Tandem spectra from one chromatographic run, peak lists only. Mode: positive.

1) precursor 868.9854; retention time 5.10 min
strong (>30%): 233.119 299.768 386.664 291.164 328.913 415.841 407.246 357.690 590.051 465.276

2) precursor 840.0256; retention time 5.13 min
strong (>30%): 328.672 233.159 291.088 822.604 444.908 386.701 503.082 532.142 415.956 407.280

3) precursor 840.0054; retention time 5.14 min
strong (>30%): 299.882 233.163 357.870 386.892 444.996 270.745 416.002 291.148 406.991 328.665

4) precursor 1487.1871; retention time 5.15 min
strong (>30%): 1469.865 813.238 929.422 407.302 639.157 697.372 581.394 755.508 349.267 465.266

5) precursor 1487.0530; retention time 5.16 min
strong (>30%): 1469.850 407.314 523.263 697.496 813.377 1470.936 929.501 1103.662 871.625 987.471

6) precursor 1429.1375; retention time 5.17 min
strong (>30%): 1411.700 1412.840 465.230 581.310 987.366 697.296
medium (5-30%): 929.559 813.413 639.306 523.193

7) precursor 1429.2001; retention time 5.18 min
strong (>30%): 1411.867 1412.850 407.194 929.342 581.373 639.259 813.234 523.243 987.476 349.057

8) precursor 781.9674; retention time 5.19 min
strong (>30%): 386.792 233.255 328.904 532.043 291.134 764.720 502.947 415.860 349.139 445.195

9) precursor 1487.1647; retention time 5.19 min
strong (>30%): 1469.827 1470.753 349.076 407.192 813.304 987.364 465.257 523.173 929.489 639.319

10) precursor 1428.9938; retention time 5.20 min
strong (>30%): 1411.850 465.271 1412.910 697.354 523.307 639.418 407.181
medium (5-30%): 349.287 813.505 581.235

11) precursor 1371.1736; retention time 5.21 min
strong (>30%): 1353.726 1354.881 407.366
medium (5-30%): 523.125 349.036 465.256 987.287 755.487 1045.643 697.444

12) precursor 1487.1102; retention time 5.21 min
strong (>30%): 1469.762 407.194 349.217 465.231 1045.480 581.256 755.460 987.233 1103.536 639.357

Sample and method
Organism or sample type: Halalkaliarchaeum desulfuricum
MS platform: LTQ XL
Study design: Intact polar lipids of halo(alkali)philic archaea from hypersaline lakes were profiled, one run per strain. The design is a survey of lipid composition across species, with no experimental treatment.
Run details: setting: hypersaline lake isolate; material: archaeal biomass lipid extract
Project: Lipidome of archaea From Hypersaline Lakes2
